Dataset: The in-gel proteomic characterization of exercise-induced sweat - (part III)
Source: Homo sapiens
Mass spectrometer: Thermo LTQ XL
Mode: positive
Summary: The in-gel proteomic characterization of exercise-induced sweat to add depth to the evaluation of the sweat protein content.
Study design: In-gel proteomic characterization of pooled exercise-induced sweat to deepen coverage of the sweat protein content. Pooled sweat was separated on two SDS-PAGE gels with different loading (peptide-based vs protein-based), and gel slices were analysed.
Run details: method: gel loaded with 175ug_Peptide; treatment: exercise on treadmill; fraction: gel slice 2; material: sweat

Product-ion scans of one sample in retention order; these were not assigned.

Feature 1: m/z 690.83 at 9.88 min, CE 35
690.73;18.8
674.20;6.9
673.18;100.0
672.34;42.3
671.38;15.0
667.08;6.3
662.60;9.4
660.50;5.7
654.57;7.1
647.48;8.9
646.27;9.8
645.30;12.0
635.63;10.8
630.98;10.4
629.06;12.5
626.82;6.3
618.03;10.9
612.48;10.2
611.65;27.7
596.79;25.5
596.09;13.2
592.25;7.5
576.92;28.9
575.93;20.2
563.32;6.3
558.67;5.2
555.06;24.9
553.77;12.8
547.05;5.3
532.26;7.1
458.62;5.8
426.37;11.9
407.16;6.2
383.05;7.3
362.00;7.8
328.99;8.3

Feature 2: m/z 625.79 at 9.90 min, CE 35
625.97;6.3
609.51;5.1
608.80;25.4
607.83;100.0
606.80;86.6
606.17;8.6
597.35;8.5
593.95;7.2
591.13;4.3
589.87;4.5
588.98;4.2
584.62;8.9
581.88;26.4
580.26;9.6
562.78;8.0
552.15;6.0
548.98;8.1
531.80;22.7
531.11;6.4
527.94;9.4
515.19;6.7
511.93;23.5
510.95;25.4
504.21;7.1
495.82;5.3
490.02;9.8
488.70;17.6
467.85;6.3
408.22;4.5
404.20;5.4
365.23;5.3
362.15;9.3
353.09;6.4
253.30;5.0
229.43;7.9

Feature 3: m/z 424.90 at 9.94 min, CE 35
424.99;6.2
407.96;12.5
406.93;53.5
406.01;26.4
405.00;8.1
397.41;7.1
383.94;5.5
383.24;5.0
379.23;4.7
353.03;5.2
335.13;6.6
331.07;17.8
329.89;6.9
310.93;5.5
309.87;6.7
158.92;100.0

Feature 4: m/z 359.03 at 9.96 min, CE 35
342.06;6.3
341.12;100.0
340.52;27.1
326.83;8.3
315.31;7.7
314.18;4.0
270.22;8.8
269.11;4.4
268.13;5.4
264.97;6.4
222.60;4.8
215.16;4.9

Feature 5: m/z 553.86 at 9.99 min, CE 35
538.43;11.4
536.87;10.6
535.81;100.0
535.09;43.1
533.80;12.0
526.28;5.0
525.10;4.5
518.77;4.6
512.95;8.0
509.38;14.1
508.73;6.9
496.04;5.1
491.49;11.7
490.63;5.7
480.96;9.9
472.20;4.3
468.98;6.5
463.08;4.6
460.06;11.3
459.18;8.5
439.94;13.2
439.12;16.9
438.39;7.1
436.40;5.4
418.27;7.7
416.59;4.9
409.13;4.4
374.97;4.8
372.70;4.2
351.44;4.5
158.88;19.7

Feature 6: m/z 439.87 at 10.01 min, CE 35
440.08;6.6
421.93;100.0
421.03;23.3
403.19;4.5
345.04;4.7
326.06;5.5
325.01;6.8
302.80;5.4
158.90;4.5

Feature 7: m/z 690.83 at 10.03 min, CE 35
690.79;8.9
673.76;13.5
672.91;100.0
672.05;90.5
664.23;6.3
663.03;6.4
654.46;11.2
652.93;9.7
646.78;23.1
645.78;11.1
644.99;13.7
643.10;5.9
627.93;9.1
617.91;11.1
614.54;8.3
610.82;7.5
607.87;6.3
603.90;13.7
601.93;11.3
596.81;70.5
595.69;28.6
594.57;13.5
593.01;7.5
576.81;31.8
575.90;17.9
573.74;7.1
554.71;21.2
553.84;16.8
551.80;11.7
548.05;13.5
510.62;5.7
468.20;8.7
462.68;5.9
461.59;6.7
450.98;8.0
427.99;5.9

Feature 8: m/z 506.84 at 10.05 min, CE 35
489.88;33.6
488.94;100.0
487.92;29.9
471.10;7.9
465.03;10.9
463.12;30.4
462.04;10.2
460.23;11.9
457.02;6.4
445.00;5.5
443.84;6.5
435.32;7.1
426.90;5.6
421.44;6.6
418.19;11.0
414.94;9.1
412.88;43.2
411.95;19.7
410.83;4.7
408.83;5.5
405.90;5.5
393.08;15.6
392.19;22.3
389.24;5.5
388.25;6.3
371.01;12.4
370.13;8.9
346.16;8.8
341.93;6.3
307.97;8.7
298.88;6.4
283.33;8.6
277.23;7.9
266.18;4.5
206.82;5.0
158.79;4.8

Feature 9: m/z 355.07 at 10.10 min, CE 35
336.88;19.5
284.85;9.5
267.06;100.0

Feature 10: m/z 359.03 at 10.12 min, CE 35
359.02;7.3
342.06;6.4
341.15;100.0
340.55;43.6
331.02;5.9
329.81;6.2
326.85;9.9
314.86;6.0
287.39;5.6
270.01;5.2
264.98;14.7
262.97;4.6

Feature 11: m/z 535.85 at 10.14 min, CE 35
520.26;19.7
518.80;43.7
517.83;40.8
516.80;19.1
492.19;4.5
491.17;6.0
490.34;5.3
462.95;6.8
450.79;5.1
442.17;9.8
441.27;12.5
439.82;30.1
421.89;100.0
420.49;7.4
416.05;5.1
398.90;5.8

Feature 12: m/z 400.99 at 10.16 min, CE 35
386.07;24.0
384.94;100.0
382.96;21.9
382.32;11.5
306.82;4.4
